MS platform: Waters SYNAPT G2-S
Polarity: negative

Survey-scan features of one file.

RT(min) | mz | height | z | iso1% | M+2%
4.91 | 629.046 | 4.0e2 | - | - | -
4.91 | 525.068 | 3.8e2 | - | - | -
4.91 | 239.130 | 3.3e2 | - | - | -
4.91 | 472.100 | 3.2e2 | - | - | -
4.91 | 541.094 | 3.0e2 | - | - | -
4.91 | 264.984 | 2.8e2 | - | - | -
4.93 | 323.160 | 2.8e3 | 1 | 14 | -
4.93 | 425.179 | 2.4e3 | - | - | -
4.93 | 258.992 | 9.6e2 | 1 | 13 | -
4.93 | 515.113 | 9.4e2 | - | - | -
4.93 | 439.158 | 7.4e2 | - | - | -
4.93 | 471.149 | 6.0e2 | - | - | -
4.93 | 524.063 | 5.1e2 | - | - | -
4.93 | 531.088 | 3.6e2 | - | - | -
4.93 | 419.189 | 3.3e2 | - | - | -
4.95 | 219.138 | 6.8e2 | - | - | -
4.95 | 331.115 | 2.8e2 | - | - | -
4.98 | 240.124 | 2.2e3 | - | - | -
4.98 | 273.171 | 1.9e3 | - | - | -
4.98 | 278.880 | 4.8e2 | - | - | -
4.98 | 271.153 | 4.1e2 | - | - | -
4.98 | 338.040 | 2.9e2 | - | - | -
4.99 | 243.123 | 2.2e3 | 1 | 7 | -
4.99 | 361.149 | 1.9e3 | - | - | -
4.99 | 266.140 | 4.7e2 | - | - | -
4.99 | 444.185 | 4.2e2 | - | - | -
4.99 | 363.071 | 3.7e2 | - | - | -
4.99 | 695.169 | 3.7e2 | - | - | -
4.99 | 244.125 | 2.5e2 | - | - | -
4.99 | 453.072 | 2.4e2 | - | - | -
5.01 | 223.061 | 1.6e3 | - | - | -
5.01 | 221.079 | 1.5e3 | - | - | -
5.01 | 443.064 | 1.2e3 | - | - | -
5.01 | 429.211 | 7.5e2 | - | - | -
5.01 | 319.046 | 6.7e2 | - | - | -
5.01 | 417.210 | 5.7e2 | - | - | -
5.01 | 221.118 | 5.0e2 | - | - | -
5.01 | 291.092 | 2.7e2 | - | - | -
5.03 | 268.155 | 1.9e3 | 1 | 14 | -
5.03 | 199.097 | 1.8e3 | - | - | -
5.03 | 255.066 | 1.1e3 | 1 | 23 | -
5.03 | 452.957 | 9.0e2 | - | - | -
5.03 | 245.043 | 4.4e2 | - | - | -
5.03 | 246.076 | 3.9e2 | - | - | -
5.03 | 332.116 | 3.4e2 | - | - | -
5.03 | 336.856 | 3.0e2 | - | - | -
5.03 | 292.000 | 2.7e2 | - | - | -
5.03 | 341.029 | 2.4e2 | - | - | -
5.04 | 260.097 | 2.3e3 | - | - | -
5.04 | 215.108 | 2.1e3 | - | - | -
5.04 | 385.185 | 2.0e3 | 1 | 26 | -
5.04 | 379.044 | 6.8e2 | - | - | -
5.04 | 483.099 | 5.6e2 | - | - | -
5.04 | 381.226 | 5.6e2 | - | - | -
5.04 | 391.101 | 5.2e2 | - | - | -
5.04 | 260.873 | 4.4e2 | - | - | -
5.04 | 369.116 | 4.0e2 | - | - | -
5.04 | 435.220 | 2.7e2 | - | - | -
5.04 | 273.985 | 2.5e2 | - | - | -
5.04 | 498.076 | 2.4e2 | - | - | -
5.06 | 461.069 | 1.1e3 | 1 | 27 | -
5.06 | 245.117 | 8.5e2 | - | - | -
5.06 | 457.074 | 6.8e2 | - | - | -
5.06 | 209.061 | 6.0e2 | - | - | -
5.06 | 247.838 | 5.2e2 | - | - | -
5.06 | 238.892 | 5.0e2 | - | - | -
5.06 | 327.083 | 4.8e2 | - | - | -
5.06 | 432.224 | 4.1e2 | - | - | -
5.06 | 366.034 | 3.6e2 | - | - | -
5.06 | 526.035 | 2.7e2 | - | - | -
5.06 | 252.041 | 2.5e2 | - | - | -
5.08 | 452.953 | 1.4e3 | - | - | -
5.08 | 227.108 | 9.3e2 | - | - | -
5.08 | 409.145 | 7.7e2 | 1 | 22 | -
5.08 | 254.856 | 5.8e2 | - | - | -
5.08 | 232.875 | 5.1e2 | - | - | -
5.08 | 525.035 | 4.8e2 | - | - | -
5.08 | 507.113 | 4.4e2 | - | - | -
5.08 | 186.929 | 3.8e2 | - | - | -
5.08 | 225.051 | 3.0e2 | - | - | -
5.08 | 359.168 | 2.9e2 | - | - | -
5.08 | 332.981 | 2.6e2 | - | - | -
5.10 | 284.150 | 1.9e3 | 1 | 16 | -
5.10 | 224.046 | 7.7e2 | - | - | -
5.10 | 330.841 | 6.7e2 | - | - | -
5.10 | 286.166 | 6.4e2 | - | - | -
5.10 | 197.082 | 4.1e2 | - | - | -
5.10 | 285.134 | 3.7e2 | - | - | -
5.10 | 347.182 | 2.5e2 | - | - | -
5.11 | 256.155 | 2.3e3 | - | - | -
5.11 | 323.134 | 7.0e2 | - | - | -
5.11 | 351.016 | 5.5e2 | - | - | -
5.11 | 320.152 | 5.0e2 | - | - | -
5.11 | 244.999 | 2.7e2 | - | - | -
5.11 | 358.840 | 2.6e2 | - | - | -
5.13 | 387.110 | 8.2e2 | - | - | -
5.13 | 285.076 | 8.1e2 | - | - | -
5.13 | 270.828 | 3.4e2 | - | - | -
5.13 | 201.114 | 3.4e2 | - | - | -
5.13 | 462.963 | 2.8e2 | - | - | -
5.16 | 365.031 | 2.3e3 | 1 | 18 | -
5.16 | 521.127 | 7.3e2 | - | - | -
5.16 | 514.066 | 3.7e2 | - | - | -
5.16 | 509.031 | 3.3e2 | - | - | -
5.16 | 218.905 | 3.1e2 | - | - | -
5.16 | 453.956 | 2.6e2 | - | - | -
5.16 | 400.993 | 2.3e2 | - | - | -
5.18 | 266.139 | 2.7e3 | 1 | 15 | -
5.18 | 265.144 | 1.9e3 | - | - | -
5.18 | 379.141 | 1.6e3 | 1 | 24 | -
5.18 | 134.895 | 5.8e2 | - | - | -
5.18 | 195.045 | 5.1e2 | - | - | -
5.18 | 208.053 | 4.4e2 | - | - | -
5.18 | 425.177 | 3.7e2 | - | - | -
5.18 | 393.156 | 3.3e2 | - | - | -
5.18 | 386.088 | 3.2e2 | - | - | -
5.18 | 322.842 | 2.4e2 | - | - | -
5.19 | 215.002 | 8.1e2 | - | - | -
5.19 | 273.170 | 5.5e2 | - | - | -
5.19 | 289.165 | 5.2e2 | - | - | -
5.19 | 333.730 | 2.4e2 | - | - | -
5.21 | 497.071 | 7.3e2 | - | - | -
5.21 | 481.135 | 3.2e2 | - | - | -
5.21 | 333.662 | 3.1e2 | - | - | -
5.21 | 290.106 | 3.1e2 | - | - | -
5.23 | 203.128 | 4.3e3 | 1 | 12 | -
5.23 | 199.097 | 1.8e3 | 1 | 11 | -
5.23 | 503.116 | 1.2e3 | - | - | -
5.23 | 448.215 | 9.1e2 | - | - | -
5.23 | 456.154 | 8.0e2 | - | - | -
5.23 | 451.155 | 6.4e2 | - | - | -
5.23 | 193.035 | 6.0e2 | - | - | -
5.23 | 361.185 | 5.9e2 | - | - | -
5.23 | 157.123 | 2.9e2 | - | - | -
5.24 | 452.193 | 3.1e3 | 1 | 28 | -
5.24 | 483.174 | 2.9e3 | 1 | 32 | -
5.24 | 155.108 | 1.3e3 | - | - | -
5.24 | 581.138 | 4.1e2 | - | - | -
5.24 | 152.917 | 3.6e2 | - | - | -
5.24 | 477.102 | 3.3e2 | - | - | -
5.24 | 337.006 | 2.4e2 | - | - | -
5.24 | 333.707 | 2.4e2 | - | - | -
5.26 | 200.129 | 1.0e3 | - | - | -
5.26 | 223.040 | 5.6e2 | - | - | -
5.26 | 443.190 | 5.6e2 | - | - | -
5.26 | 157.087 | 5.0e2 | - | - | -
5.26 | 336.016 | 4.7e2 | - | - | -
5.26 | 221.080 | 4.2e2 | - | - | -
5.26 | 440.167 | 4.1e2 | - | - | -
5.26 | 130.087 | 3.5e2 | - | - | -
5.26 | 196.050 | 3.2e2 | - | - | -
5.26 | 333.032 | 2.4e2 | - | - | -
5.26 | 333.671 | 2.3e2 | - | - | -
5.28 | 391.195 | 1.4e3 | 1 | 26 | -
5.28 | 320.153 | 5.2e2 | - | - | -
5.28 | 515.066 | 2.5e2 | - | - | -
5.28 | 333.128 | 2.4e2 | - | - | -
5.28 | 333.718 | 2.3e2 | - | - | -
5.30 | 355.138 | 1.7e3 | - | - | -
5.30 | 284.149 | 1.6e3 | - | - | -
5.30 | 334.131 | 9.1e2 | - | - | -
5.30 | 475.085 | 5.1e2 | - | - | -
5.30 | 225.055 | 5.0e2 | - | - | -
5.30 | 278.139 | 3.6e2 | - | - | -
5.30 | 411.166 | 2.9e2 | - | - | -
5.31 | 216.909 | 2.4e3 | - | - | -
5.31 | 435.221 | 7.0e2 | - | - | -
5.31 | 194.927 | 3.3e2 | - | - | -
5.31 | 187.097 | 2.9e2 | - | - | -
5.34 | 373.184 | 9.8e2 | 1 | 28 | -
5.34 | 196.885 | 3.4e2 | - | - | -
5.36 | 473.142 | 2.3e3 | 1 | 27 | -
5.36 | 339.107 | 8.9e2 | - | - | -
5.36 | 245.138 | 8.7e2 | - | - | -
5.36 | 571.106 | 7.2e2 | - | - | -
5.36 | 256.155 | 3.9e2 | - | - | -
5.36 | 486.174 | 2.8e2 | - | - | -
5.36 | 482.964 | 2.6e2 | - | - | -
5.36 | 495.127 | 2.5e2 | - | - | -
5.36 | 456.804 | 2.4e2 | - | - | -
5.38 | 251.094 | 4.1e2 | - | - | -
5.38 | 459.218 | 3.7e2 | - | - | -
5.38 | 417.209 | 2.7e2 | - | - | -
5.38 | 287.022 | 2.7e2 | - | - | -
5.39 | 266.139 | 2.2e3 | - | - | -
5.39 | 263.128 | 7.7e2 | - | - | -
5.39 | 270.134 | 5.5e2 | - | - | -
5.39 | 336.003 | 4.4e2 | - | - | -
5.39 | 244.996 | 3.8e2 | - | - | -
5.39 | 495.049 | 3.3e2 | - | - | -
5.39 | 145.930 | 3.0e2 | - | - | -
5.41 | 297.039 | 1.3e3 | - | - | -
5.41 | 585.022 | 6.3e2 | - | - | -
5.41 | 306.061 | 5.2e2 | - | - | -
5.41 | 379.138 | 4.9e2 | - | - | -
5.41 | 421.110 | 3.7e2 | - | - | -
5.41 | 259.096 | 3.6e2 | - | - | -
5.41 | 533.055 | 3.3e2 | - | - | -
5.41 | 375.164 | 3.2e2 | - | - | -
5.41 | 345.153 | 3.1e2 | - | - | -
5.41 | 218.978 | 3.0e2 | - | - | -
5.43 | 569.053 | 2.8e3 | 1 | 23 | -
5.43 | 471.087 | 2.7e3 | 1 | 22 | -
5.43 | 433.111 | 2.5e3 | 1 | 22 | -
5.43 | 473.068 | 2.5e3 | 1 | 26 | 13
5.43 | 591.035 | 5.0e2 | - | - | -
5.43 | 531.077 | 5.0e2 | - | - | -
5.43 | 271.116 | 4.0e2 | - | - | -
5.43 | 323.077 | 3.9e2 | - | - | -
5.43 | 487.060 | 3.4e2 | - | - | -
5.43 | 218.905 | 2.8e2 | - | - | -
5.43 | 593.018 | 2.7e2 | - | - | -
5.44 | 299.055 | 1.3e3 | 1 | 20 | -
5.44 | 253.142 | 6.6e2 | - | - | -
5.44 | 352.822 | 3.3e2 | - | - | -
5.44 | 813.119 | 2.6e2 | - | - | -
5.44 | 366.016 | 2.6e2 | - | - | -
5.44 | 549.029 | 2.4e2 | - | - | -
5.46 | 335.022 | 1.6e3 | - | - | -
5.46 | 195.045 | 5.0e2 | - | - | -
5.46 | 447.126 | 3.5e2 | - | - | -
5.46 | 191.144 | 3.1e2 | - | - | -
5.48 | 201.113 | 2.5e3 | - | - | -
5.48 | 439.158 | 1.8e3 | 1 | 31 | -
5.48 | 381.099 | 1.1e3 | 1 | 20 | -
5.50 | 221.079 | 2.1e3 | - | - | -
5.50 | 473.141 | 1.4e3 | 1 | 34 | -
5.50 | 319.044 | 9.1e2 | - | - | -
5.50 | 439.068 | 5.7e2 | - | - | -
5.50 | 211.097 | 5.0e2 | - | - | -
5.50 | 212.046 | 4.5e2 | - | - | -
5.50 | 280.117 | 3.6e2 | - | - | -
5.50 | 330.135 | 2.5e2 | - | - | -
5.50 | 299.021 | 2.5e2 | - | - | -
5.52 | 175.024 | 1.6e3 | - | - | -
5.52 | 113.024 | 1.1e3 | - | - | -
5.52 | 491.025 | 1.0e3 | - | - | -
5.52 | 351.048 | 6.2e2 | - | - | -
5.52 | 285.170 | 3.6e2 | - | - | -
5.52 | 421.153 | 2.4e2 | - | - | -
5.52 | 541.025 | 2.4e2 | - | - | -
5.54 | 410.125 | 3.3e3 | - | - | -
5.54 | 255.065 | 3.2e3 | 1 | 11 | -
5.54 | 336.024 | 6.0e2 | - | - | -
5.54 | 530.073 | 3.7e2 | - | - | -
5.54 | 272.149 | 3.2e2 | - | - | -
5.54 | 378.181 | 2.5e2 | - | - | -
5.56 | 211.043 | 2.9e3 | - | - | -
5.56 | 273.170 | 8.1e2 | - | - | -
5.56 | 360.110 | 4.5e2 | - | - | -
5.56 | 251.129 | 4.3e2 | - | - | -
5.56 | 225.112 | 4.0e2 | - | - | -
5.56 | 282.136 | 2.6e2 | - | - | -
5.56 | 463.251 | 2.5e2 | - | - | -
5.58 | 243.123 | 1.6e3 | 1 | 16 | -
5.58 | 379.141 | 4.7e2 | - | - | -
5.58 | 186.929 | 4.4e2 | - | - | -
5.58 | 199.134 | 4.1e2 | - | - | -
5.58 | 607.123 | 3.2e2 | - | - | -
5.59 | 335.019 | 2.2e3 | - | - | -
5.59 | 268.037 | 2.0e3 | - | - | -
5.59 | 365.014 | 1.8e3 | - | - | -
5.59 | 180.912 | 1.4e3 | - | - | -
5.59 | 232.994 | 7.7e2 | - | - | -
5.59 | 362.086 | 5.5e2 | - | - | -
5.59 | 116.928 | 4.9e2 | - | - | -
5.59 | 459.229 | 4.4e2 | - | - | -
5.59 | 478.111 | 3.3e2 | - | - | -
5.61 | 242.139 | 3.4e3 | - | - | -
5.61 | 116.035 | 1.4e3 | - | - | -
5.61 | 505.131 | 1.2e3 | - | - | -
5.61 | 240.042 | 6.9e2 | - | - | -
5.61 | 363.177 | 4.5e2 | - | - | -
5.61 | 315.033 | 3.8e2 | - | - | -
5.61 | 503.111 | 3.3e2 | - | - | -
5.61 | 372.146 | 2.9e2 | - | - | -
5.61 | 283.117 | 2.8e2 | - | - | -
5.61 | 165.055 | 2.4e2 | - | - | -
5.63 | 301.070 | 2.3e3 | - | - | -
5.63 | 459.089 | 1.2e3 | - | - | -
5.63 | 447.125 | 8.9e2 | - | - | -
5.63 | 453.170 | 6.6e2 | - | - | -
5.63 | 383.041 | 4.3e2 | - | - | -
5.63 | 281.099 | 4.2e2 | - | - | -
5.63 | 529.060 | 3.8e2 | - | - | -
5.63 | 515.069 | 3.5e2 | - | - | -
5.63 | 187.098 | 3.3e2 | - | - | -
5.63 | 371.203 | 3.3e2 | - | - | -
5.63 | 827.158 | 2.9e2 | - | - | -
5.64 | 395.167 | 2.2e3 | 1 | 25 | -
5.64 | 511.079 | 1.0e3 | - | - | -
5.64 | 509.035 | 4.8e2 | 1 | 27 | -
5.64 | 310.104 | 3.2e2 | - | - | -
5.64 | 289.037 | 2.8e2 | - | - | -
5.64 | 395.075 | 2.8e2 | - | - | -
5.64 | 339.017 | 2.6e2 | - | - | -
5.64 | 379.032 | 2.4e2 | - | - | -
5.66 | 267.065 | 3.2e3 | 1 | 22 | -
5.66 | 245.139 | 2.7e3 | 1 | 14 | -
5.66 | 175.024 | 1.5e3 | - | - | -
5.66 | 415.185 | 1.3e3 | - | - | -
5.66 | 541.058 | 1.3e3 | - | - | -
5.66 | 252.041 | 1.1e3 | - | - | -
5.66 | 174.956 | 8.6e2 | - | - | -
5.66 | 433.110 | 7.3e2 | - | - | -
5.66 | 229.143 | 3.9e2 | - | - | -
5.66 | 163.040 | 3.4e2 | - | - | -
5.68 | 513.066 | 2.3e3 | 1 | 26 | 12
5.68 | 355.116 | 9.6e2 | - | - | -
5.68 | 299.184 | 7.7e2 | - | - | -
5.68 | 166.087 | 6.2e2 | - | - | -
5.68 | 431.224 | 5.8e2 | - | - | -
5.68 | 445.073 | 5.0e2 | - | - | -
5.68 | 349.084 | 3.8e2 | - | - | -
5.71 | 547.071 | 4.0e3 | 1 | 20 | -
5.71 | 373.127 | 3.5e3 | - | - | -
5.71 | 471.087 | 2.3e3 | - | - | -
5.71 | 273.075 | 2.2e3 | - | - | -
5.71 | 507.145 | 1.6e3 | - | - | -
5.71 | 253.143 | 8.4e2 | - | - | -
5.71 | 475.084 | 7.8e2 | - | - | -
5.71 | 341.028 | 7.6e2 | - | - | -
5.71 | 266.100 | 6.1e2 | - | - | -
5.71 | 299.021 | 3.3e2 | - | - | -
5.71 | 232.873 | 3.2e2 | - | - | -
5.71 | 185.117 | 3.1e2 | - | - | -
5.72 | 285.133 | 3.6e3 | - | - | -
5.72 | 479.097 | 2.0e3 | - | - | -
5.72 | 229.017 | 1.5e3 | 1 | 18 | -
5.72 | 241.144 | 1.3e3 | - | - | -
5.72 | 427.157 | 1.1e3 | - | - | -
5.72 | 385.146 | 6.3e2 | - | - | -
5.72 | 261.006 | 6.0e2 | - | - | -
5.72 | 297.169 | 4.8e2 | - | - | -
5.72 | 343.211 | 4.8e2 | - | - | -
5.72 | 267.097 | 4.0e2 | - | - | -
5.72 | 111.008 | 3.5e2 | - | - | -
5.72 | 295.152 | 2.5e2 | - | - | -
5.74 | 463.120 | 3.1e3 | - | - | -
5.74 | 287.105 | 1.3e3 | - | - | -
5.74 | 359.133 | 8.2e2 | - | - | -
5.74 | 288.126 | 6.8e2 | - | - | -
5.74 | 255.159 | 6.2e2 | - | - | -
5.74 | 282.141 | 4.8e2 | - | - | -
5.74 | 441.208 | 3.4e2 | - | - | -
5.74 | 535.047 | 2.8e2 | - | - | -
5.74 | 797.148 | 2.5e2 | - | - | -
5.74 | 486.088 | 2.3e2 | - | - | -
5.76 | 349.200 | 1.5e3 | - | - | -
5.76 | 473.105 | 1.5e3 | - | - | -
5.76 | 197.118 | 1.5e3 | - | - | -
5.76 | 371.132 | 1.5e3 | - | - | -
5.76 | 318.061 | 8.3e2 | - | - | -
5.76 | 297.075 | 5.4e2 | - | - | -
5.76 | 621.102 | 4.9e2 | - | - | -
5.76 | 260.872 | 4.4e2 | - | - | -
5.76 | 1033.203 | 4.2e2 | - | - | -
5.76 | 283.986 | 3.1e2 | - | - | -
5.76 | 237.124 | 3.0e2 | - | - | -
5.76 | 251.128 | 2.8e2 | - | - | -
5.76 | 393.063 | 2.5e2 | - | - | -
5.78 | 222.076 | 1.5e3 | - | - | -
5.78 | 443.188 | 1.0e3 | 1 | 32 | -
5.78 | 119.050 | 8.1e2 | - | - | -
5.78 | 525.029 | 6.9e2 | - | - | -
5.78 | 364.995 | 6.5e2 | - | - | -
5.78 | 311.111 | 5.1e2 | - | - | -
5.78 | 469.113 | 5.1e2 | - | - | -
5.78 | 441.172 | 4.1e2 | - | - | -
5.78 | 376.140 | 4.0e2 | - | - | -
5.78 | 569.090 | 3.5e2 | - | - | -
5.78 | 315.179 | 3.4e2 | - | - | -
5.78 | 393.157 | 3.2e2 | - | - | -
5.78 | 555.113 | 3.0e2 | - | - | -
5.79 | 429.209 | 2.5e3 | 1 | 29 | -
5.79 | 358.130 | 1.7e3 | - | - | -
5.79 | 439.160 | 1.4e3 | - | - | -
5.79 | 359.169 | 1.2e3 | - | - | -
5.79 | 373.147 | 1.0e3 | - | - | -
5.79 | 459.230 | 5.7e2 | - | - | -
5.79 | 243.123 | 5.6e2 | - | - | -
5.79 | 200.009 | 5.3e2 | - | - | -
5.79 | 193.035 | 4.3e2 | - | - | -
5.79 | 231.031 | 3.8e2 | - | - | -
5.79 | 285.169 | 3.7e2 | - | - | -
5.79 | 186.930 | 3.1e2 | - | - | -
5.79 | 149.061 | 2.7e2 | - | - | -
5.79 | 282.133 | 2.6e2 | - | - | -
5.81 | 363.164 | 3.0e3 | 1 | 31 | 9
5.81 | 271.153 | 1.9e3 | 1 | 24 | -
5.81 | 405.069 | 1.2e3 | - | - | -
5.81 | 379.173 | 9.1e2 | 1 | 29 | -
5.81 | 301.146 | 6.0e2 | - | - | -
5.81 | 225.149 | 4.5e2 | - | - | -
5.81 | 201.003 | 3.8e2 | - | - | -
5.81 | 639.151 | 2.9e2 | - | - | -
5.81 | 333.086 | 2.6e2 | - | - | -
5.81 | 278.880 | 2.6e2 | - | - | -
5.81 | 370.961 | 2.5e2 | - | - | -
5.83 | 429.173 | 1.2e3 | - | - | -
